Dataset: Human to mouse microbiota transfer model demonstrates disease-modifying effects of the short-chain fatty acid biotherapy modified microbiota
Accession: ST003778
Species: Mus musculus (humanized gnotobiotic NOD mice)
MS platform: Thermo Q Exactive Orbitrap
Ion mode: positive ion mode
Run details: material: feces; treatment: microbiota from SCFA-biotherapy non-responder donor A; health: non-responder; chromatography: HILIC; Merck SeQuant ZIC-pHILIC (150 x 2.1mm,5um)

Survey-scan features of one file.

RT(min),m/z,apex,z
4.70,604.3060,1.8e6,-
4.70,329.2325,1.5e6,-
4.70,404.2105,1.5e6,-
4.70,458.2748,1.3e6,-
4.70,400.2333,1.2e6,-
4.70,450.2529,1.2e6,-
4.70,251.1646,1.2e6,-
4.70,588.3354,1.1e6,-
4.72,518.3499,3.1e6,1
4.72,325.2008,1.8e6,-
4.73,534.3407,1.5e6,-
4.73,423.2746,1.2e6,-
4.79,442.3773,2.6e6,-
4.79,407.2799,1.3e6,-
4.81,377.2675,1.2e6,-
4.82,424.3066,4.6e6,-
4.82,341.1711,2.5e6,-
4.82,391.2868,1.4e6,-
4.82,319.1662,1.0e6,-
4.84,246.1900,1.6e6,-
4.84,355.2642,1.5e6,-
4.84,373.2759,1.5e6,-
4.84,367.2111,1.3e6,-
4.84,410.2248,1.3e6,-
4.84,635.3395,9.7e5,-
4.85,265.1553,3.7e6,-
4.85,327.2174,2.7e6,-
4.85,292.2129,2.7e6,-
4.85,373.1988,2.2e6,-
4.85,406.1977,1.6e6,-
4.85,424.2339,1.5e6,-
4.85,369.2274,1.4e6,-
4.85,350.1735,1.3e6,-
4.85,307.1661,1.3e6,-
4.85,297.1281,1.2e6,-
4.85,317.1729,1.2e6,-
4.85,388.1874,1.1e6,-
4.85,321.1820,1.0e6,-
4.87,639.3250,4.9e6,1
4.87,291.1958,3.6e6,-
4.87,332.2194,2.6e6,-
4.87,328.2236,2.1e6,-
4.87,345.2282,2.0e6,-
4.87,338.1733,2.0e6,-
4.87,227.1284,1.7e6,-
4.87,467.2507,1.5e6,-
4.87,333.1574,1.5e6,-
4.87,343.2116,1.2e6,-
4.87,310.1776,1.2e6,-
4.87,429.2441,1.2e6,-
4.87,342.2030,1.1e6,-
4.87,403.2541,1.1e6,-
4.88,332.1824,3.0e6,-
4.88,326.1734,2.5e6,-
4.88,347.2434,1.9e6,-
4.88,362.1717,1.7e6,-
4.88,366.2034,1.3e6,-
4.88,300.2029,1.3e6,-
4.88,423.2243,1.3e6,-
4.88,324.1925,1.2e6,-
4.88,427.2321,1.1e6,-
4.88,354.2033,1.1e6,-
4.88,365.1935,1.0e6,-
4.88,413.1723,1.0e6,-
4.88,253.1437,9.9e5,-
4.90,391.2099,4.7e6,1
4.90,336.1928,1.9e6,-
4.90,573.3257,1.8e6,-
4.90,409.2220,1.8e6,-
4.90,340.1879,1.8e6,-
4.90,535.2772,1.5e6,-
4.90,484.3034,1.4e6,-
4.90,289.1778,1.4e6,-
4.90,496.3048,1.3e6,-
4.90,378.2028,1.3e6,-
4.90,578.2798,1.3e6,-
4.90,425.2409,1.2e6,-
4.90,310.2102,1.1e6,-
4.90,388.2337,9.8e5,-
4.91,425.1927,2.7e6,1
4.91,271.1661,2.4e6,-
4.91,334.1781,2.3e6,-
4.91,378.2490,2.1e6,-
4.91,307.1899,2.0e6,-
4.91,518.2615,1.7e6,-
4.91,320.1628,1.6e6,-
4.91,415.2192,1.6e6,-
4.91,347.1607,1.6e6,-
4.91,309.1817,1.4e6,-
4.91,319.1413,1.4e6,-
4.91,299.1615,1.4e6,-
4.91,273.1454,1.3e6,-
4.91,322.1778,1.3e6,-
4.91,507.2825,1.2e6,-
4.91,488.2388,1.1e6,-
4.91,424.2066,1.1e6,-
4.91,298.1775,1.1e6,-
4.91,437.1942,1.0e6,-
4.91,273.1698,9.8e5,-
4.93,302.2087,3.3e6,-
